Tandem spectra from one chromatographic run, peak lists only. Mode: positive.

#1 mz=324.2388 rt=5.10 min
(100.0233,2500) | (146.0298,4729) | (159.0702,3853)
(160.0694,3040) | (162.9341,1351) | (164.9909,1689)
(172.0705,10000) | (173.0842,3987) | (182.0985,1689)
(184.0733,8174) | (185.0884,4866) | (186.0940,1689)
(190.0360,2162) | (193.0266,2365) | (196.0850,1689)
(198.0928,7837) | (199.0954,6689) | (200.1130,2703)
(225.1119,2365) | (294.1958,1959)

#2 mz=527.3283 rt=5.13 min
(125.0922,1378) | (169.0518,826) | (187.0562,866)
(203.0269,1259) | (203.0948,1063) | (210.9960,1221)
(211.1287,10000) | (242.1697,1378) | (247.0445,984)
(256.8989,1063) | (259.0796,984) | (272.2101,826)
(290.1753,1378) | (299.1691,984) | (314.1249,1338)
(315.1538,905) | (339.1768,1023) | (357.1891,9765)
(358.1909,3267) | (365.1896,984) | (381.2610,9523)
(382.2959,944) | (383.1652,1338) | (393.2497,905)
(405.2083,984) | (433.2510,1102) | (506.3930,944)
(524.4230,1142)

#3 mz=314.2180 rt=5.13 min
(98.9806,1576) | (116.9906,1153) | (118.0650,1384)
(129.0511,1500) | (134.9976,1576) | (146.0575,1846)
(147.0682,1883) | (156.0838,1346) | (158.0678,1231)
(159.0698,6612) | (161.0381,1346) | (162.0565,4036)
(172.0750,1308) | (174.0591,3499) | (175.0640,5691)
(176.0613,2461) | (185.0857,1346) | (188.0731,10000)
(189.0747,2268) | (200.0726,2192) | (201.0789,1461)
(202.0834,1653) | (210.2005,1153) | (227.0948,1384)
(231.0714,1231) | (245.1038,4266) | (263.1187,2153)
(312.2272,2807)

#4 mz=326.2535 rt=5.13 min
(127.0460,364) | (139.0038,320) | (154.0914,276)
(155.0662,276) | (159.0721,872) | (160.0800,254)
(170.0618,386) | (171.0217,298) | (172.0767,4658)
(173.0822,1501) | (177.0505,464) | (180.0378,386)
(182.0898,298) | (183.0717,673) | (184.0768,883)
(185.0886,1423) | (186.0885,850) | (190.0273,717)
(198.0900,673) | (199.0926,552) | (200.1024,276)
(201.1150,375) | (213.1030,320) | (214.1277,386)
(228.1352,276) | (281.1263,254) | (324.2307,3765)
(326.2508,10000)

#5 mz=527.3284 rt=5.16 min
(85.0332,459) | (154.1311,532) | (159.0361,587)
(169.0519,495) | (187.0517,1578) | (211.1302,5928)
(212.1341,477) | (219.0194,551) | (221.0293,1174)
(221.1140,477) | (245.1049,569) | (251.0885,532)
(263.1275,715) | (271.2016,422) | (280.2935,495)
(289.1557,495) | (317.1411,495) | (357.1893,4734)
(358.2000,1138) | (359.2214,404) | (363.2435,605)
(381.2630,7026) | (382.2744,1798) | (384.2892,459)
(398.1569,459) | (409.1702,532) | (411.1875,477)
(527.3212,10000)

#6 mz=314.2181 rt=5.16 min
(98.9743,674) | (120.0471,829) | (128.0467,933)
(146.0622,3030) | (155.0424,906) | (159.0652,2305)
(162.0591,1969) | (172.0737,1503) | (175.0637,10000)
(176.0682,725) | (184.0736,1373) | (185.0832,959)
(186.0872,2228) | (188.0722,5078) | (189.0698,1036)
(198.0894,1295) | (199.0824,803) | (209.0786,803)
(228.1065,725) | (241.0701,829) | (245.1025,1943)
(247.9070,700) | (258.1470,700) | (263.1154,2512)
(272.1948,881) | (287.2296,777) | (295.1040,751)
(312.2051,2254)

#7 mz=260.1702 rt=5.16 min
(146.0597,563) | (147.0707,610) | (175.0636,4788)
(176.0682,739) | (188.0753,646) | (189.0709,423)
(196.0761,282) | (242.1500,317) | (244.1378,282)
(258.1470,423) | (260.1664,10000)

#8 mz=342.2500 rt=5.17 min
(95.0944,1981) | (105.0311,3113) | (153.1277,2830)
(158.0634,6792) | (159.0704,10000) | (160.0748,4811)
(162.0566,5660) | (172.0801,8679) | (173.0701,3208)
(175.0631,1981) | (175.1222,1981) | (176.0682,2358)
(184.0750,8019) | (186.0955,5660) | (188.0689,2075)
(198.0894,4245) | (199.0865,2358) | (200.0950,2075)
(201.0880,2075) | (202.0890,3113) | (226.1277,2830)
(228.1038,3019) | (244.1320,4245) | (245.1148,2075)
(254.1582,3208) | (256.1538,3302) | (324.2307,7075)
(325.2364,5755)

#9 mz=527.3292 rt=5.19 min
(85.0273,639) | (111.0461,588) | (131.0063,555)
(167.0358,504) | (169.0436,1093) | (185.0173,471)
(187.0610,1429) | (191.0216,521) | (200.9976,504)
(209.0871,622) | (211.1296,5514) | (212.1333,622)
(213.1589,454) | (221.0287,454) | (263.0547,975)
(286.1719,504) | (305.1301,504) | (323.1132,454)
(357.1897,6355) | (357.4115,538) | (372.3134,538)
(381.2574,10000) | (382.2695,1883) | (401.1769,454)
(411.1955,454) | (413.0343,689) | (454.3044,454)
(502.1993,437)

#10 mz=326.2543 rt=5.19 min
(128.0538,358) | (145.0577,716) | (158.0570,282)
(159.0689,3330) | (160.0752,1204) | (162.0728,282)
(168.0835,499) | (170.1090,401) | (172.0762,10000)
(173.0792,2028) | (174.0823,672) | (183.0645,1107)
(184.0781,1865) | (185.0801,2353) | (186.0922,1160)
(190.0314,325) | (197.0770,380) | (198.0927,3048)
(199.0977,911) | (201.1031,293) | (202.0563,304)
(225.1170,336) | (230.0262,380) | (238.1132,434)
(239.2109,401) | (242.1599,336) | (245.1348,293)
(324.2332,9471)

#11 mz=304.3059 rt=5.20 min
(80.0448,3440) | (86.1003,3333) | (112.9957,3333)
(146.0574,3440) | (172.0820,2688) | (174.9956,2151)
(175.0610,10000) | (188.0730,4407) | (202.0926,2365)
(245.1092,2795) | (301.2345,7958) | (302.2196,2581)

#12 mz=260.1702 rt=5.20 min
(119.0784,640) | (130.0698,707) | (146.0620,817)
(147.0682,486) | (159.0683,596) | (162.0566,684)
(172.0717,817) | (175.0637,10000) | (176.0673,707)
(188.0730,1236) | (190.1021,441) | (200.1001,353)

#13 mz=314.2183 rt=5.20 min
(102.9706,584) | (121.1040,779) | (144.0538,627)
(146.0621,1753) | (154.0757,671) | (159.0686,2229)
(160.0667,1061) | (161.0197,844) | (162.0574,844)
(175.0636,10000) | (176.0629,1948) | (186.0886,1082)
(188.0749,2986) | (189.0765,801) | (190.0647,606)
(199.0684,693) | (209.0802,995) | (217.0196,714)
(221.1089,606) | (224.1145,693) | (226.0968,714)
(227.0913,2013) | (231.0562,584) | (245.1077,2078)
(258.2084,606) | (263.1142,2186) | (298.2109,974)
(312.2077,714)

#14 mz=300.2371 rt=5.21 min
(135.1087,622) | (153.0173,650) | (158.9879,706)
(159.0708,3447) | (160.0766,1921) | (172.0737,3532)
(173.0829,1158) | (175.0631,989) | (184.0736,3362)
(185.0780,2345) | (186.0862,1610) | (203.0633,932)
(209.0931,847) | (217.0948,565) | (298.2198,10000)

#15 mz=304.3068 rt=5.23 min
(80.0539,10000) | (159.0686,3419) | (174.0528,2630)
(175.0613,5523) | (191.0571,2893) | (201.0884,2630)
(203.1091,2893) | (212.2390,4208) | (214.0816,3157)
(245.1152,3289) | (301.2350,4472) | (302.2187,3947)

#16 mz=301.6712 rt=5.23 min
(80.0539,3801) | (124.9856,4787) | (148.9917,4506)
(159.0732,9857) | (172.0761,10000) | (175.0599,4928)
(178.0361,4083) | (186.0856,3240) | (189.0712,3519)
(189.1325,5635) | (200.0961,3519) | (203.0182,3240)
(212.2482,4647) | (214.0816,3240) | (225.0653,4647)
(227.0971,2959) | (245.1052,7464) | (247.1280,3519)
(263.1072,2677) | (281.2338,3381) | (299.2139,4928)
(299.3462,3801)

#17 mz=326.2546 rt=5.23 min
(95.0510,751) | (145.0502,956) | (146.0311,2593)
(157.0811,1024) | (158.0653,853) | (159.0677,5665)
(160.0788,1673) | (168.0840,1160) | (170.0814,921)
(171.0804,921) | (172.0745,7884) | (173.0973,956)
(177.0424,990) | (178.0361,1126) | (178.1211,1160)
(184.0794,2661) | (186.0918,853) | (190.0335,3855)
(191.0395,1024) | (198.0913,4368) | (200.1043,921)
(214.1125,1058) | (217.1045,1126) | (229.1381,785)
(230.1330,1058) | (260.2100,853) | (274.2336,887)
(324.2324,10000)

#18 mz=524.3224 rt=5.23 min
(71.0499,933) | (153.1280,1093) | (166.0901,1222)
(169.0439,2347) | (171.1359,2539) | (172.1492,1383)
(177.0085,1415) | (185.0177,997) | (187.0607,1865)
(196.0853,933) | (203.0968,1093) | (211.1334,5562)
(227.0986,997) | (228.1068,964) | (245.0354,1511)
(263.0555,1318) | (264.1214,1318) | (270.1115,1029)
(290.1542,1093) | (298.7510,1287) | (305.1362,1479)
(357.1883,7427) | (381.2613,10000) | (398.2466,1125)
(409.1739,1736) | (410.1869,933) | (415.2299,1832)
(433.2407,1254)

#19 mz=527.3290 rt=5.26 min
(140.9799,477) | (158.9983,407) | (169.0456,1388)
(185.0210,575) | (187.0570,1989) | (211.1305,10000)
(212.1324,1061) | (221.1017,540) | (227.0875,477)
(245.1096,380) | (263.1167,982) | (264.1214,628)
(264.2146,380) | (287.1198,725) | (305.1300,1096)
(317.1296,955) | (331.1380,575) | (335.1279,345)
(349.1534,592) | (357.1882,7900) | (358.1914,1380)
(381.2629,9201) | (382.2657,1619) | (383.2663,584)
(391.1544,469) | (409.1823,575) | (415.2364,531)
(416.7482,345)

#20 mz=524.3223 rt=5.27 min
(85.0308,562) | (110.9820,801) | (153.1253,1475)
(169.0540,618) | (171.1440,1377) | (185.0106,562)
(185.0827,632) | (187.0576,843) | (201.0070,717)
(211.1308,5815) | (212.1368,604) | (227.0953,1194)
(245.0327,1559) | (245.1054,1039) | (246.1141,731)
(263.0467,2542) | (290.1650,576) | (305.1320,1770)
(329.1339,703) | (331.1426,759) | (355.2068,632)
(357.1901,6655) | (373.1673,927) | (381.2628,10000)
(382.2623,1180) | (391.1594,1559) | (415.2346,801)
(433.2560,1053)

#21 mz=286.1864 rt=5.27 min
(70.0702,785) | (119.0716,564) | (130.0307,503)
(133.0498,543) | (146.0624,1751) | (147.0660,2919)
(148.0344,764) | (156.0761,624) | (158.0652,664)
(170.0980,644) | (174.0742,664) | (175.0634,10000)
(185.0783,483) | (186.0566,9475) | (187.0579,1912)
(188.0692,3804) | (189.0750,1107) | (198.0897,604)
(200.0739,1006) | (201.0781,1509) | (202.0863,1006)
(214.0908,1348) | (226.1212,684) | (247.1351,1569)
(261.8267,543) | (270.1743,543) | (284.2025,785)
(284.3443,644)

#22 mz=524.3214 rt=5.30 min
(85.0273,1451) | (120.9777,797) | (143.0000,2037)
(153.1272,2201) | (158.0650,820) | (169.0482,1522)
(171.1368,1100) | (185.0114,867) | (185.0828,797)
(191.0255,1335) | (201.0066,1171) | (203.0905,890)
(207.0152,750) | (211.1316,5059) | (214.0905,913)
(221.0950,1100) | (227.0967,1476) | (263.1169,2389)
(264.0495,913) | (269.1038,773) | (305.1228,1194)
(317.1356,867) | (331.1341,1382) | (357.1900,6416)
(381.2619,10000) | (384.0017,843) | (391.1544,2084)
(415.2454,984)

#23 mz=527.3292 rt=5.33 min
(71.0498,676) | (85.0331,1024) | (87.0432,494)
(169.0519,530) | (173.0113,603) | (183.0027,457)
(187.0581,1608) | (211.1303,10000) | (227.0871,603)
(229.0990,548) | (245.0818,658) | (257.1033,457)
(263.1111,530) | (264.0484,494) | (286.1718,457)
(288.1377,494) | (302.1534,475) | (339.2003,530)
(357.0862,475) | (357.1924,8300) | (358.1958,1810)
(359.1928,512) | (359.2938,457) | (381.2624,8699)
(382.2637,2156) | (391.1418,750) | (409.2033,695)
(425.2616,457)

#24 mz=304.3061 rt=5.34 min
(80.0537,3737) | (81.0605,3133) | (153.0252,3012)
(175.0663,10000) | (178.0487,2892) | (189.0796,2289)
(247.1391,3133) | (302.2198,2410)

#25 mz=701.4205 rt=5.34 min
(163.1457,550) | (164.0915,1021) | (167.0687,890)
(185.0260,681) | (211.1350,1649) | (221.0287,890)
(223.0168,1204) | (229.1590,628) | (239.1557,1309)
(241.0700,628) | (245.0449,576) | (253.0720,942)
(313.1429,550) | (315.1008,4397) | (333.1047,1125)
(334.1246,733) | (357.1928,1073) | (376.2538,654)
(408.2809,654) | (409.2898,10000) | (410.2941,654)
(503.2451,2095) | (504.2582,681) | (507.1537,602)
(529.2512,602) | (531.2720,995) | (555.3500,1571)
(697.4630,759)

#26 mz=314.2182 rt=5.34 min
(93.0728,733) | (111.0192,567) | (146.0584,2128)
(147.0638,993) | (170.0942,1135) | (174.0584,1584)
(175.0618,3853) | (187.0604,615) | (188.0728,1702)
(189.0661,1442) | (198.1031,662) | (203.0632,591)
(209.0838,544) | (212.0807,615) | (217.0961,638)
(221.0761,662) | (227.0949,1205) | (229.0315,1182)
(239.1198,567) | (245.1053,3120) | (246.1165,1277)
(249.0624,756) | (263.1205,709) | (268.1764,638)
(272.2102,685) | (285.2130,638) | (312.1938,993)
(314.2150,10000)

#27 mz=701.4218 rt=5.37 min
(127.0387,622) | (129.0582,703) | (153.1275,743)
(157.0407,723) | (170.0394,723) | (201.0101,602)
(210.1080,622) | (211.1274,1386) | (212.1362,602)
(213.0098,823) | (229.1374,683) | (239.1635,723)
(263.0401,783) | (280.1224,663) | (287.0996,663)
(289.1228,602) | (315.1035,7272) | (316.1081,1948)
(333.1170,1466) | (357.1837,1506) | (359.1968,703)
(409.2903,10000) | (410.2993,1708) | (503.2404,3173)
(504.2498,602) | (531.2787,2913) | (537.2195,1004)
(555.3503,2812)

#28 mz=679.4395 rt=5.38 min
(85.0282,619) | (97.0973,1027) | (111.0496,514)
(111.1189,1367) | (115.0760,597) | (129.0606,491)
(135.1168,808) | (153.0596,476) | (153.1288,10000)
(154.1342,1224) | (157.0521,529) | (163.1503,4456)
(164.1503,1420) | (171.0636,1458) | (171.1374,9268)
(172.1408,763) | (181.1592,8521) | (182.1615,1231)
(183.0618,582) | (189.1472,2137) | (199.1723,6714)
(200.1718,944) | (213.0787,476) | (217.1779,899)
(239.0962,1088) | (257.1022,1042) | (275.1114,1299)
(293.1191,1095)

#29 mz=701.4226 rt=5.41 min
(83.0464,1787) | (127.0315,1509) | (139.0788,1340)
(165.0152,1564) | (169.0599,1396) | (171.0465,1396)
(174.0607,1900) | (177.1012,1843) | (239.1930,1340)
(245.0346,3184) | (260.1063,2179) | (263.1064,1787)
(297.1656,1452) | (315.1044,8998) | (316.1106,1620)
(333.1153,2570) | (357.1732,1452) | (399.1744,1564)
(409.2977,10000) | (410.2958,3909) | (415.1869,1564)
(495.3229,1843) | (503.2596,1340) | (505.2599,1340)
(531.2842,1676) | (555.3535,1843) | (556.3673,1452)
(557.3580,1843)

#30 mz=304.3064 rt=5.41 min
(123.0262,4584) | (142.9921,5416) | (158.8993,4375)
(160.9709,4375) | (174.1111,6665) | (175.0713,5627)
(176.0848,4584) | (193.1060,6252) | (214.0809,5209)
(245.0997,10000) | (286.1714,5627)

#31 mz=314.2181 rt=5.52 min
(99.9853,645) | (104.0473,507) | (124.0185,829)
(146.0628,1175) | (155.0666,599) | (157.0493,645)
(159.0667,714) | (160.0832,714) | (162.0570,461)
(174.0600,1337) | (175.0603,1797) | (176.0898,806)
(186.0510,507) | (187.0696,438) | (188.0671,737)
(189.0847,415) | (196.0854,530) | (199.0509,692)
(203.0184,668) | (203.0820,599) | (226.0803,692)
(312.2331,898) | (312.3683,692) | (314.2145,10000)

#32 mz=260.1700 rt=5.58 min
(116.0585,612) | (146.0617,988) | (175.0649,6260)
(176.0685,541) | (186.0547,612) | (187.1567,447)
(188.0711,1271) | (202.0839,823) | (235.9321,541)
(258.1782,471) | (260.1660,10000)

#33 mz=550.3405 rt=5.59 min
(110.9791,1979) | (140.9799,1927) | (153.1280,2917)
(159.0043,1250) | (162.1381,1198) | (167.1432,1510)
(169.0522,2448) | (197.1489,1510) | (203.0092,1719)
(211.1353,6772) | (227.1260,1302) | (245.0402,2500)
(245.1165,1302) | (263.0453,1406) | (270.1220,1562)
(277.1229,1406) | (305.1428,1615) | (317.0471,1562)
(332.1475,1302) | (349.1815,1250) | (357.1906,10000)
(366.1733,1562) | (375.2471,1198) | (407.2797,9478)
(409.1765,1302) | (409.2921,1406) | (436.7085,1823)
(442.2539,1354)

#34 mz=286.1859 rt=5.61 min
(105.0313,1007) | (120.0333,1076) | (130.0670,660)
(134.0589,1180) | (146.0621,4653) | (147.0704,1389)
(158.0607,1284) | (160.0750,972) | (162.0569,833)
(174.0555,1632) | (175.0632,8959) | (176.0779,2014)
(184.0738,1875) | (185.0783,903) | (186.0569,10000)
(187.0636,1562) | (188.0738,4165) | (189.0764,1945)
(200.0627,2605) | (201.0793,660) | (202.0844,2292)
(215.0899,660) | (228.2320,764) | (230.0362,729)
(230.1039,1528) | (284.3314,799)

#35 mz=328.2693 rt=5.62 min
(98.9744,1184) | (118.0652,1143) | (121.0480,980)
(127.0032,1224) | (129.0296,1388) | (134.9978,938)
(159.0710,2816) | (169.0024,1428) | (172.0845,1347)
(179.0240,938) | (184.0791,2040) | (186.0943,1102)
(187.1740,1061) | (189.0449,1061) | (190.0277,3633)
(193.0269,938) | (203.0344,1143) | (214.0909,1184)
(221.1064,1836) | (226.0896,1510) | (229.1380,1184)
(231.1273,1061) | (239.1149,1184) | (245.1136,1551)
(253.1231,938) | (263.1116,1184) | (326.2512,10000)
(326.3772,1102)

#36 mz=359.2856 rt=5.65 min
(69.0679,766) | (79.0588,608) | (83.0872,1036)
(93.0727,1284) | (95.0835,1621) | (97.0672,1194)
(101.0650,518) | (107.0922,1892) | (109.1067,518)
(111.1132,563) | (115.0784,698) | (127.0747,428)
(135.1205,1802) | (136.1256,1104) | (153.1268,10000)
(154.1410,698) | (171.1407,2410) | (172.0819,473)
(193.0353,721) | (219.1751,450) | (242.2490,563)
(247.0845,743) | (260.1682,608) | (303.2400,630)

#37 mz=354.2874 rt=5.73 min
(159.0680,10000) | (170.9964,2473) | (172.0791,5915)
(173.0810,3224) | (186.0849,2150) | (202.1103,3118)
(206.0073,2150) | (208.2180,2903) | (212.0989,2580)
(231.0517,2042) | (242.1495,3655) | (296.1884,2794)
(298.2213,2688) | (303.1953,2473) | (311.2953,2365)
(321.1906,2688) | (343.9117,2580) | (352.2542,4515)
(352.7745,2042)

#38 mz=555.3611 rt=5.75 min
(169.0466,2195) | (184.1081,1182) | (187.0560,1350)
(202.7818,1013) | (203.0269,1434) | (211.1294,6623)
(212.1259,971) | (237.1472,1055) | (239.1646,4431)
(242.0805,1477) | (242.1599,1055) | (245.1048,1013)
(284.1697,1098) | (313.0978,1013) | (339.2003,1140)
(357.1867,7092) | (358.1935,2742) | (383.2027,1942)
(385.2215,1731) | (392.1256,1140) | (407.2810,1519)
(409.2949,10000) | (410.2998,2616) | (411.1968,1984)
(411.2957,971) | (444.2391,971) | (465.2381,971)
(553.3185,3377)

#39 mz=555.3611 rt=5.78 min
(85.0257,485) | (98.9795,500) | (169.0436,1250)
(187.0558,471) | (189.0095,426) | (203.1086,485)
(211.1293,4911) | (237.1127,456) | (239.1618,2176)
(240.1603,632) | (250.1399,529) | (263.1170,794)
(273.1258,441) | (311.1271,441) | (317.1550,441)
(354.7652,514) | (357.1868,7029) | (358.1826,999)
(385.2179,1632) | (386.2157,1235) | (387.2163,912)
(407.2863,441) | (409.2931,10000) | (410.1763,441)
(410.2926,1397) | (411.3054,559) | (425.2615,676)
(437.2187,485)

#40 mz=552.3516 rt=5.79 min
(109.1001,802) | (129.0511,802) | (135.1161,1003)
(153.0094,1203) | (158.9959,1278) | (163.1457,1328)
(169.0436,1304) | (171.1414,852) | (172.1405,827)
(181.1615,1604) | (185.0086,802) | (187.0516,1228)
(196.0581,827) | (199.1698,1228) | (209.0285,802)
(211.1297,4236) | (229.1376,827) | (239.1580,2230)
(245.1053,1854) | (263.0429,1078) | (305.1351,977)
(331.1481,2356) | (357.1861,6665) | (385.2103,1854)
(409.2939,10000) | (437.2272,852) | (443.2669,1830)
(451.2737,977)

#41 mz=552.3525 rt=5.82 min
(85.0271,1213) | (98.9741,984) | (147.0733,1049)
(163.1510,1509) | (169.0441,1639) | (171.1298,1803)
(181.1564,2098) | (199.1670,1311) | (211.1294,5015)
(221.1169,1344) | (237.0978,1049) | (239.1634,2361)
(245.0324,2098) | (249.7868,1279) | (263.0439,1344)
(281.1399,1082) | (287.1028,2098) | (291.1489,1049)
(305.1407,1836) | (313.0974,1082) | (333.1461,1082)
(357.1866,6724) | (385.2232,2754) | (409.1694,1541)
(409.2924,10000) | (410.2957,1377) | (411.2091,1082)
(534.6751,1213)

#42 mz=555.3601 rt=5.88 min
(84.0777,1164) | (123.1181,925) | (162.0401,856)
(174.0522,959) | (175.1555,890) | (186.0154,890)
(199.0770,993) | (211.1334,3425) | (239.1691,1164)
(244.1672,856) | (257.1642,719) | (266.1651,788)
(268.1759,753) | (270.1838,753) | (276.1888,1130)
(303.1286,1096) | (317.1253,822) | (333.1693,788)
(357.1907,5788) | (359.1844,856) | (384.2384,890)
(385.2069,1473) | (386.2346,788) | (409.2893,10000)
(410.2934,3185) | (411.1972,1199) | (427.1883,788)
(553.3116,856)

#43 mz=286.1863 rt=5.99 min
(119.0714,784) | (133.0570,644) | (134.0735,673)
(146.0638,1205) | (147.0663,2802) | (158.0570,1036)
(159.0683,588) | (172.0687,1036) | (173.0868,756)
(175.0648,8626) | (176.0714,1849) | (181.0850,588)
(183.0678,925) | (186.0577,10000) | (188.0710,4259)
(191.0480,560) | (196.0760,616) | (200.0745,1737)
(201.0750,1093) | (202.0835,1289) | (203.0850,840)
(211.1443,784) | (216.1660,588) | (221.1140,728)
(244.1677,644)

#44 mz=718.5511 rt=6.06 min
(79.0533,859) | (81.0696,831) | (124.1248,969)
(165.1876,554) | (221.2280,831) | (239.2365,1829)
(240.2693,582) | (265.2497,748) | (308.3065,859)
(309.2976,637) | (313.2729,554) | (339.2890,637)
(359.2700,748) | (407.2002,637) | (575.5385,1163)
(576.5272,554) | (577.5184,10000) | (578.5270,2216)
(579.5349,443) | (616.1357,748) | (716.4821,1635)
(716.9937,665)

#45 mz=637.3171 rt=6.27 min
(83.0523,886) | (91.0546,436) | (147.1146,2085)
(148.1164,640) | (163.0099,422) | (221.0305,395)
(227.0520,504) | (239.0458,2057) | (260.9945,531)
(278.9850,395) | (295.1092,518) | (337.0223,8257)
(338.0218,940) | (377.2736,477) | (393.0880,3079)
(394.0708,395) | (411.1060,422) | (412.1017,436)
(433.1579,422) | (449.1516,518) | (469.1115,735)
(525.1860,3638) | (526.1867,1063) | (527.1929,558)
(581.2429,10000) | (582.2506,3611) | (583.2477,927)
(637.3087,2085)

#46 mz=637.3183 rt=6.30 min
(107.0526,898) | (121.1039,956) | (133.1010,986)
(147.1198,1826) | (227.0486,898) | (239.0454,1362)
(261.0326,986) | (279.0035,609) | (283.2678,870)
(295.1038,696) | (312.2862,580) | (337.0241,6606)
(338.0254,2610) | (363.1946,551) | (383.0528,638)
(393.0852,4028) | (394.0848,956) | (395.0973,638)
(406.2740,696) | (469.1154,1014) | (525.1796,3711)
(526.1865,1276) | (567.2972,1014) | (581.2433,10000)
(582.2523,3450) | (583.2407,1072) | (637.3113,1362)

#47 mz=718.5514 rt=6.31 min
(109.1001,1132) | (110.1010,1396) | (111.1199,868)
(141.1764,906) | (221.2276,906) | (237.2453,755)
(239.2384,2227) | (265.2512,1057) | (283.2892,717)
(310.2956,981) | (333.2977,1019) | (360.2246,1170)
(444.2882,755) | (505.4897,830) | (575.5325,1094)
(577.1906,490) | (577.5169,10000) | (578.5290,4114)
(578.7017,792) | (579.5506,906) | (660.2929,1321)

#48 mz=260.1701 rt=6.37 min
(92.0609,1901) | (131.0354,1032) | (146.0612,1575)
(147.0692,5923) | (159.0763,1684) | (162.0647,1466)
(175.0616,10000) | (176.0688,1901) | (177.0721,1304)
(186.0557,2500) | (189.0883,4454)

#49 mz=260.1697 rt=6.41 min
(146.0652,815) | (147.0680,3041) | (159.0604,1222)
(174.0527,1755) | (175.0631,10000) | (176.0677,3541)
(184.0823,877) | (186.0532,1818) | (188.0631,1066)
(258.1472,1253)

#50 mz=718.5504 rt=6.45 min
(109.1004,458) | (135.1165,521) | (139.1019,458)
(163.1543,521) | (176.0939,458) | (181.1626,411)
(198.0450,427) | (208.2005,427) | (221.2283,474)
(239.2432,474) | (241.2389,490) | (265.2516,1486)
(282.2848,1816) | (286.1725,569) | (308.2958,1090)
(309.2909,569) | (314.2727,743) | (321.2877,474)
(340.3056,427) | (347.2429,379) | (379.2585,379)
(454.2919,395) | (490.4004,506) | (575.5306,679)
(577.5182,10000) | (578.5253,3459) | (579.5247,1232)
(639.5980,600)

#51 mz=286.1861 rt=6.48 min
(104.0535,648) | (117.1181,544) | (122.1231,622)
(142.0639,829) | (146.0618,2564) | (147.0695,2900)
(158.0409,751) | (159.0656,1398) | (171.0717,1165)
(174.0693,803) | (175.0647,5777) | (176.0723,1243)
(184.0763,622) | (185.0693,855) | (186.0578,10000)
(187.0623,1891) | (188.0687,3158) | (189.0795,1762)
(198.0893,959) | (200.0702,1606) | (201.0808,648)
(202.0884,1450) | (203.0995,855) | (214.0904,1321)
(215.0988,1321) | (216.1003,544) | (272.1996,855)
(284.2953,777)

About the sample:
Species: Pseudomonas aeruginosa
MS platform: microTOF LC
Run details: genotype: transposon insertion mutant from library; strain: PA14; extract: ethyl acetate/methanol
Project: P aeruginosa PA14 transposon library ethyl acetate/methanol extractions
